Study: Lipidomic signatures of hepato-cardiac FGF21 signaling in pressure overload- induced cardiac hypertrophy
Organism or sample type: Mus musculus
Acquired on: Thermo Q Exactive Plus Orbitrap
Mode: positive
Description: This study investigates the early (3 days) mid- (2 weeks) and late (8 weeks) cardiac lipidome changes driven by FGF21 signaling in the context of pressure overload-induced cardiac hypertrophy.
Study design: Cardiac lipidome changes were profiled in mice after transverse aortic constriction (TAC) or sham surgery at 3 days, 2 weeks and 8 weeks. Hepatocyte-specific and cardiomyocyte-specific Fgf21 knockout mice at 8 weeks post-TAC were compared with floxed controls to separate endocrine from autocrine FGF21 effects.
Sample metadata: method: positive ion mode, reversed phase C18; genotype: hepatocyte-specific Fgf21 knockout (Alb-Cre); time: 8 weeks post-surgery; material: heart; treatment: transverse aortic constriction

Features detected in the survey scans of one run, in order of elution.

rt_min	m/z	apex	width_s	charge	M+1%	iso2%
5.12	177.1236	1.1e6	17	-	-	-
5.12	160.0969	3.6e5	17	-	-	-
5.14	228.1497	4.5e5	38	-	-	-
5.14	239.1583	4.4e5	24	-	-	-
5.17	255.1815	5.7e5	43	-	-	-
5.17	256.1909	4.7e5	161	-	-	-
5.17	241.1659	4.3e5	22	-	-	-
5.17	224.1869	4.1e5	21	-	-	-
5.21	282.2175	4.6e5	45	-	-	-
5.24	245.1941	5.3e5	58	-	-	-
5.24	275.1753	4.5e5	17	-	-	-
5.30	162.1119	4.5e5	17	-	-	-
5.30	162.1028	4.2e5	15	-	-	-
5.37	212.1476	4.0e5	17	-	-	-
5.37	193.1612	3.7e5	15	-	-	-
5.40	177.1237	1.2e6	32	-	-	-
5.40	275.1866	5.1e5	77	-	-	-
5.40	171.1130	4.8e5	32	-	-	-
5.43	747.5175	1.0e6	13	-	-	-
5.46	290.1862	5.1e5	45	-	-	-
5.49	279.2372	5.7e5	291	-	-	-
5.49	262.1994	4.3e5	45	-	-	-
5.52	236.1868	8.1e5	53	-	-	-
5.52	161.1155	5.1e5	137	-	-	-
5.52	252.1819	5.0e5	43	-	-	-
5.55	244.2019	6.0e5	45	-	-	-
5.55	162.1124	5.9e5	24	-	-	-
5.55	792.5694	5.8e5	22	-	-	-
5.55	261.2154	5.5e5	45	-	-	-
5.55	243.1856	4.7e5	32	-	-	-
5.55	293.1858	4.5e5	34	-	-	-
5.55	317.2336	4.4e5	36	-	-	-
5.55	152.0708	4.0e5	27	-	-	-
5.59	208.1334	1.3e6	45	-	-	-
5.59	788.5596	8.2e5	20	-	-	-
5.59	208.1527	4.7e5	15	-	-	-
5.59	880.6222	4.6e5	13	-	-	-
5.62	170.1370	4.7e5	60	-	-	-
5.62	307.2491	4.3e5	25	-	-	-
5.68	186.1239	1.3e6	49	-	-	-
5.68	253.2386	5.1e5	45	-	-	-
5.71	304.2383	5.2e5	36	-	-	-
5.71	178.1074	4.8e5	13	-	-	-
5.74	162.1115	5.2e5	41	-	-	-
5.77	820.5855	1.2e6	14	-	-	-
5.84	226.1202	1.1e6	10	-	-	-
5.84	201.7637	9.4e5	10	-	-	-
5.84	716.5597	4.2e5	10	-	-	-
5.87	928.5927	1.0e6	10	-	-	-
5.87	764.5576	8.1e5	11	-	-	-
5.87	166.0628	8.0e5	10	-	-	-
5.90	1027.7236	7.3e5	15	-	-	-
5.90	1033.7332	5.7e5	15	-	-	-
5.90	1058.7288	5.5e5	13	-	-	-
5.90	864.6236	4.5e5	14	-	-	-
5.94	385.2738	9.7e5	15	-	-	-
5.94	686.6286	5.5e5	15	-	-	-
5.97	264.2180	1.2e6	12	-	-	-
6.00	222.1680	6.2e5	12	-	-	-
6.00	218.1541	5.5e5	36	-	-	-
6.03	792.5706	5.8e5	13	-	-	-
6.06	261.2153	5.2e5	17	-	-	-
6.06	162.1121	5.1e5	56	-	-	-
6.06	220.1526	4.3e5	11	-	-	-
6.06	256.1907	3.8e5	23	-	-	-
6.06	321.2760	3.6e5	13	-	-	-
6.09	222.1492	8.9e5	21	-	-	-
6.09	240.2151	5.7e5	17	-	-	-
6.09	271.2016	5.4e5	17	-	-	-
6.09	237.1234	4.7e5	10	-	-	-
6.09	209.1761	4.7e5	35	-	-	-
6.09	249.1791	4.6e5	17	-	-	-
6.09	163.0867	4.0e5	36	-	-	-
6.13	177.1235	9.3e5	27	-	-	-
6.13	180.1214	5.4e5	15	-	-	-
6.13	194.1371	5.4e5	77	-	-	-
6.13	157.1700	5.1e5	21	-	-	-
6.13	179.1373	5.1e5	19	-	-	-
6.13	230.1499	5.0e5	28	-	-	-
6.13	340.3937	5.0e5	38	-	-	-
6.13	185.2013	4.8e5	17	-	-	-
6.13	213.1235	4.8e5	17	-	-	-
6.13	309.2283	4.7e5	23	-	-	-
6.13	250.1550	4.6e5	22	-	-	-
6.13	290.1862	4.5e5	14	-	-	-
6.13	253.2386	4.4e5	15	-	-	-
6.13	200.1838	4.4e5	10	-	-	-
6.13	294.2651	4.3e5	17	-	-	-
6.13	296.2331	4.2e5	17	-	-	-
6.13	245.1941	4.2e5	29	-	-	-
6.13	275.1753	4.2e5	29	-	-	-
6.13	170.1652	3.8e5	23	-	-	-
6.16	800.7265	9.2e5	19	1	56	-
6.16	196.1527	8.0e5	25	-	-	-
6.16	652.5389	7.8e5	18	-	-	-
6.16	200.1395	6.8e5	33	-	-	-
6.16	251.2117	5.8e5	17	-	-	-
6.16	276.1706	5.3e5	33	-	-	-
6.16	314.2226	5.3e5	17	-	-	-
6.16	280.1654	5.2e5	10	-	-	-
6.16	251.1390	5.1e5	21	-	-	-
6.16	283.1651	5.0e5	29	-	-	-
6.16	193.1450	4.9e5	94	-	-	-
6.16	187.1231	4.5e5	60	-	-	-
6.16	269.1971	4.5e5	35	-	-	-
6.16	197.2014	4.5e5	12	-	-	-
6.16	154.1421	4.3e5	17	-	-	-
6.16	155.1544	4.3e5	15	-	-	-
6.16	294.1811	4.3e5	21	-	-	-
6.16	283.2128	4.2e5	17	-	-	-
6.16	317.2335	3.7e5	12	-	-	-
6.19	792.7158	7.6e5	10	-	-	-
6.23	702.6237	5.4e5	48	-	-	-
6.25	879.6026	9.1e5	8	-	-	-
6.29	685.6252	1.0e6	68	1	43	-
6.32	866.6353	6.2e5	20	-	-	-
6.32	804.5531	6.2e5	14	-	-	-
6.35	760.5296	1.3e6	10	1	51	-
6.35	768.5921	9.3e5	14	-	-	-
6.39	261.2424	5.4e5	75	-	-	-
6.39	253.2273	4.0e5	8	-	-	-
6.42	243.1896	3.8e5	10	-	-	-
6.55	218.1541	4.3e5	9	-	-	-
6.58	780.5529	1.1e6	11	1	60	-
6.61	201.1235	6.7e5	27	-	-	-
6.61	322.2125	3.8e5	12	-	-	-
6.65	183.1573	3.7e5	15	-	-	-
6.68	838.5606	1.1e6	14	1	54	-
6.68	154.1421	5.6e5	31	-	-	-
6.68	233.1285	4.6e5	29	-	-	-
6.68	157.1700	4.3e5	29	-	-	-
6.71	855.6227	1.1e6	8	-	-	-
6.71	208.1526	4.6e5	17	-	-	-
6.71	320.2444	4.5e5	21	-	-	-
6.71	275.1865	3.7e5	10	-	-	-
6.74	850.5603	1.1e6	11	-	-	-
6.78	909.6342	9.5e5	11	-	-	-
6.81	187.1442	5.3e5	66	-	-	-
6.84	179.1373	5.2e5	35	-	-	-
6.84	152.1435	4.9e5	40	-	-	-
6.84	183.1212	4.8e5	137	-	-	-
6.84	320.2807	4.6e5	15	-	-	-
6.87	788.5449	1.1e6	13	-	-	-
6.87	814.5729	9.7e5	7	-	-	-
6.87	311.1964	6.6e5	104	-	-	-
6.87	173.1287	5.3e5	72	-	-	-
6.87	293.2447	4.9e5	11	-	-	-
6.87	261.2153	4.6e5	29	-	-	-
6.87	163.0867	4.1e5	27	-	-	-
6.90	625.5198	8.0e5	9	-	-	-
6.90	303.2543	5.6e5	412	-	-	-
6.90	190.1592	5.4e5	68	-	-	-
6.90	304.2382	5.2e5	33	-	-	-
6.90	251.1390	5.1e5	34	-	-	-
6.90	162.1123	5.1e5	44	-	-	-
6.90	209.1761	5.1e5	57	-	-	-
6.90	207.1129	4.8e5	17	-	-	-
6.90	185.2013	4.7e5	27	-	-	-
6.90	281.2222	4.5e5	23	-	-	-
6.90	285.2365	3.9e5	15	-	-	-
6.93	194.1541	1.2e6	106	-	-	-
6.93	238.1743	1.0e6	63	-	-	-
6.93	251.1946	1.0e6	63	-	-	-
6.93	296.2331	5.1e5	38	-	-	-
6.93	271.1651	5.0e5	66	-	-	-
6.96	271.2015	5.8e5	40	-	-	-
6.96	155.1544	4.9e5	50	-	-	-
7.00	300.2069	5.3e5	59	-	-	-
7.00	200.1838	4.7e5	21	-	-	-
7.00	220.1526	4.6e5	48	-	-	-
7.06	692.5599	1.2e6	11	-	-	-
7.06	604.5387	1.2e6	22	-	-	-
7.06	288.2069	5.7e5	108	-	-	-
7.09	526.2935	1.2e6	15	-	-	-
7.09	200.1396	9.2e5	47	-	-	-
7.09	266.1975	7.3e5	61	-	-	-
7.09	230.1500	7.1e5	57	-	-	-
7.09	225.1234	5.0e5	20	-	-	-
7.12	770.5104	1.2e6	13	1	59	-
7.12	244.1808	1.2e6	82	-	-	-
7.12	259.1805	1.2e6	61	-	-	-
7.12	860.6173	1.1e6	13	1	68	-
7.12	242.2056	5.7e5	108	-	-	-
7.12	290.1862	5.5e5	82	-	-	-
7.12	280.1655	4.5e5	34	-	-	-
7.15	261.1597	9.2e5	64	-	-	-
7.15	816.7196	9.1e5	55	-	-	-
7.15	258.1812	7.9e5	70	-	-	-
7.15	268.1655	7.6e5	59	-	-	-
7.15	225.1709	7.1e5	80	-	-	-
7.15	269.1971	6.3e5	57	-	-	-
7.15	209.1843	5.4e5	59	-	-	-
7.15	180.1133	5.2e5	92	-	-	-
7.15	213.1679	4.9e5	40	-	-	-
7.18	166.1340	1.2e6	78	-	-	-
7.18	164.1265	1.1e6	65	-	-	-
7.18	893.6394	8.1e5	9	-	-	-
7.18	309.2283	6.8e5	64	-	-	-
7.18	240.2151	5.3e5	71	-	-	-
7.22	280.2494	1.2e6	78	-	-	-
7.22	234.1965	1.2e6	99	-	-	-
7.22	269.1760	5.1e5	94	-	-	-
7.22	285.2365	4.5e5	24	-	-	-
7.22	163.0868	4.0e5	17	-	-	-
7.25	292.2997	1.1e6	8	-	-	-
7.25	246.1601	1.0e6	63	-	-	-
7.25	280.2131	9.7e5	80	-	-	-
7.25	390.2768	9.6e5	8	-	-	-
7.25	303.2178	7.0e5	76	-	-	-
7.25	314.2226	6.8e5	61	-	-	-
7.25	276.1707	5.3e5	49	-	-	-
7.25	302.2226	4.8e5	46	-	-	-
7.25	340.3937	4.4e5	23	-	-	-
7.25	267.2291	4.3e5	15	-	-	-
7.28	265.1910	1.2e6	64	-	-	-
7.28	265.2386	8.4e5	81	-	-	-
7.28	295.2127	7.6e5	59	-	-	-
7.28	320.2332	6.5e5	97	-	-	-
7.28	285.3344	6.1e5	27	-	-	-
7.28	176.0708	5.9e5	99	-	-	-
7.28	817.7236	5.8e5	28	-	-	-
7.28	320.2445	5.3e5	27	-	-	-
7.28	220.1527	4.8e5	25	-	-	-
7.28	294.1812	4.5e5	26	-	-	-
7.31	198.1683	1.2e6	106	-	-	-
7.31	718.5756	9.4e5	25	-	-	-
7.31	262.2277	7.5e5	64	-	-	-
7.31	266.2055	6.5e5	76	-	-	-
7.31	277.1546	6.3e5	92	-	-	-
7.31	201.1235	5.9e5	34	-	-	-
7.31	253.2273	5.3e5	67	-	-	-
7.31	296.2331	5.1e5	27	-	-	-
7.31	253.2386	5.0e5	23	-	-	-
7.31	157.1700	4.9e5	27	-	-	-
7.31	261.2154	4.8e5	65	-	-	-
7.31	322.2125	4.7e5	25	-	-	-
7.31	243.1857	4.7e5	27	-	-	-
7.31	321.2536	4.5e5	21	-	-	-
7.35	249.1709	1.3e6	104	-	-	-
7.35	280.2019	1.3e6	80	-	-	-
7.35	296.2219	1.2e6	82	-	-	-
7.35	244.1656	8.4e5	61	-	-	-
7.35	294.2651	6.5e5	77	-	-	-
7.35	255.1814	5.3e5	53	-	-	-
7.35	185.2013	5.1e5	19	-	-	-
7.35	261.2424	5.0e5	56	-	-	-
7.35	291.2542	5.0e5	49	-	-	-
7.35	224.1869	4.9e5	17	-	-	-
7.35	183.1574	4.9e5	13	-	-	-
7.35	262.1550	4.3e5	19	-	-	-
7.38	225.2072	1.1e6	63	-	-	-
7.38	182.1290	1.1e6	106	-	-	-
7.38	186.1238	1.1e6	36	-	-	-
7.38	168.1496	9.8e5	82	-	-	-
7.38	307.2683	8.8e5	80	-	-	-
7.38	308.2444	7.8e5	76	-	-	-
7.38	224.1394	6.7e5	63	-	-	-
7.38	283.2128	6.1e5	61	-	-	-
7.38	218.1542	5.4e5	17	-	-	-
7.38	170.1370	4.7e5	44	-	-	-
7.38	200.1838	4.7e5	39	-	-	-
7.41	176.1283	9.6e5	104	-	-	-
7.41	814.5600	5.6e5	17	-	-	-
7.41	152.1435	5.3e5	13	-	-	-
7.41	238.1074	5.3e5	26	-	-	-
7.41	244.2019	5.0e5	43	-	-	-
7.44	231.1493	1.2e6	64	-	-	-
7.44	278.2227	1.2e6	65	-	-	-
7.44	294.2174	1.1e6	61	-	-	-
7.44	180.1214	6.3e5	65	-	-	-
7.44	220.1334	5.9e5	123	-	-	-
7.44	220.1890	5.8e5	106	-	-	-
7.44	266.1386	5.7e5	67	-	-	-
7.44	275.2118	5.7e5	30	-	-	-
7.44	170.1653	5.5e5	70	-	-	-
7.44	190.1592	5.4e5	50	-	-	-
7.44	283.2016	5.3e5	15	-	-	-
7.44	208.1697	5.1e5	67	-	-	-
7.44	155.1545	4.9e5	21	-	-	-
7.44	154.1421	4.2e5	35	-	-	-
7.47	177.1236	1.2e6	63	-	-	-
7.47	231.1856	1.1e6	65	-	-	-
7.47	240.2069	1.1e6	65	-	-	-
7.47	308.2331	1.1e6	64	-	-	-
7.47	226.1550	9.2e5	68	-	-	-
7.47	162.1122	6.4e5	25	-	-	-
7.47	283.1651	6.0e5	61	-	-	-
7.47	228.1786	5.3e5	69	-	-	-
7.47	197.2014	5.1e5	29	-	-	-
7.47	291.2066	4.9e5	72	-	-	-
7.47	309.2172	4.4e5	27	-	-	-
7.47	223.1554	3.9e5	31	-	-	-
7.47	792.5706	3.8e5	10	-	-	-
7.50	263.1866	1.2e6	101	-	-	-
7.50	192.1384	1.1e6	81	-	-	-
7.50	191.1395	9.3e5	61	-	-	-
7.50	267.1702	8.5e5	76	-	-	-
7.50	251.2117	6.2e5	76	-	-	-
7.50	171.1130	4.3e5	19	-	-	-
7.60	798.6036	1.2e6	10	1	50	-
7.60	385.2737	7.3e5	10	-	-	-
7.66	208.7712	7.5e5	10	-	-	-
7.66	166.0628	5.3e5	10	-	-	-
7.66	1069.7706	4.1e5	12	-	-	-
7.69	226.1203	6.1e5	10	-	-	-
7.73	685.6257	3.9e5	18	-	-	-
7.79	303.2542	4.7e5	23	-	-	-
7.83	788.7622	1.0e6	12	-	-	-
7.83	1485.1094	7.9e5	8	-	-	-
7.83	702.6236	4.5e5	14	-	-	-
7.86	756.5524	1.2e6	12	-	-	-
7.89	170.1652	5.1e5	19	-	-	-
7.89	271.1651	4.7e5	17	-	-	-
7.89	152.1435	4.6e5	29	-	-	-
7.89	220.1526	4.6e5	29	-	-	-
7.89	296.2331	4.2e5	19	-	-	-
7.89	180.1577	4.0e5	15	-	-	-
7.89	280.2382	3.9e5	16	-	-	-
7.93	222.1680	7.0e5	51	-	-	-
7.93	396.3321	5.0e5	23	-	-	-
7.93	277.1547	4.9e5	29	-	-	-
7.93	213.1679	4.6e5	47	-	-	-
7.93	225.1234	4.3e5	13	-	-	-
7.93	262.2025	3.5e5	15	-	-	-
7.93	159.1210	3.4e5	25	-	-	-
7.96	1494.1477	1.3e6	15	1	100	-
7.96	281.2335	1.0e6	31	-	-	-
7.96	179.1373	5.9e5	29	-	-	-
7.96	294.2651	5.5e5	60	-	-	-
7.96	275.2118	4.3e5	25	-	-	-
7.96	224.1869	4.1e5	17	-	-	-
7.96	800.7241	3.9e5	17	-	-	-
7.99	266.1386	4.6e5	23	-	-	-
7.99	185.2013	4.6e5	19	-	-	-
7.99	303.2178	4.5e5	29	-	-	-
7.99	155.1544	4.4e5	17	-	-	-
8.02	253.2273	5.9e5	54	-	-	-
8.02	253.2103	4.4e5	21	-	-	-
8.05	818.6396	5.5e5	13	-	-	-
8.05	161.1156	4.9e5	58	-	-	-
8.05	1012.7435	4.6e5	10	-	-	-
8.05	249.1791	4.4e5	23	-	-	-
8.08	798.6010	9.6e5	12	-	-	-
8.08	987.7500	6.0e5	10	-	-	-
8.08	154.1421	3.8e5	14	-	-	-
8.12	820.5869	1.1e6	12	-	-	-
8.12	981.7390	5.4e5	10	-	-	-
8.12	780.5900	5.2e5	10	-	-	-
8.12	170.1371	4.3e5	35	-	-	-
8.15	783.6384	1.1e6	14	1	77	-
8.15	706.5764	6.9e5	14	-	-	-
8.18	820.6218	9.9e5	10	1	66	-
8.21	806.6079	7.5e5	8	-	-	-
8.21	979.7124	4.0e5	10	-	-	-
8.25	778.5768	7.5e5	10	1	63	-
8.25	310.3102	4.3e5	8	-	-	-
8.25	982.7016	4.0e5	12	-	-	-
8.28	868.6533	5.1e5	8	-	-	-
8.34	758.5717	7.5e5	33	-	-	-
8.41	282.2175	4.4e5	40	-	-	-
8.44	692.5236	1.2e6	8	-	-	-
8.44	858.5996	8.3e5	8	-	-	-
8.44	237.1235	5.0e5	25	-	-	-
8.44	291.2543	4.7e5	17	-	-	-
8.44	187.1232	4.1e5	17	-	-	-
8.47	832.5846	8.4e5	17	-	-	-
8.47	814.5356	7.9e5	25	-	-	-
8.47	238.1438	6.2e5	61	-	-	-
8.47	300.2069	5.1e5	25	-	-	-
8.47	212.1476	4.8e5	31	-	-	-
8.47	304.2382	4.8e5	19	-	-	-
8.47	281.2223	4.7e5	35	-	-	-
8.47	209.1843	4.4e5	25	-	-	-
8.47	661.4938	4.0e5	19	-	-	-
8.51	266.2055	5.8e5	31	-	-	-
8.51	228.1786	5.8e5	62	-	-	-
8.51	209.1762	5.3e5	27	-	-	-
8.51	250.1550	5.3e5	46	-	-	-
8.51	208.1698	5.2e5	19	-	-	-
8.51	225.1235	5.1e5	21	-	-	-
8.51	185.2014	5.0e5	15	-	-	-
8.51	279.1703	5.0e5	56	-	-	-
8.51	280.1655	4.8e5	17	-	-	-
8.51	262.1995	4.7e5	19	-	-	-
8.51	291.2066	4.7e5	52	-	-	-
8.51	320.2809	4.2e5	33	-	-	-
8.54	764.5605	9.7e5	9	-	-	-
8.54	194.1371	5.7e5	82	-	-	-
8.54	275.2118	5.5e5	51	-	-	-
8.54	285.2365	4.8e5	13	-	-	-
8.57	269.1761	4.8e5	31	-	-	-
8.57	880.6210	4.2e5	21	-	-	-
8.57	152.1265	4.1e5	9	-	-	-
8.57	208.1527	4.1e5	13	-	-	-
8.63	253.2103	4.6e5	15	-	-	-
8.69	162.1117	5.0e5	56	-	-	-
8.69	220.1526	5.0e5	23	-	-	-
8.69	319.2493	4.9e5	29	-	-	-
8.73	152.1435	4.9e5	25	-	-	-
8.79	822.5804	1.3e6	8	-	-	-
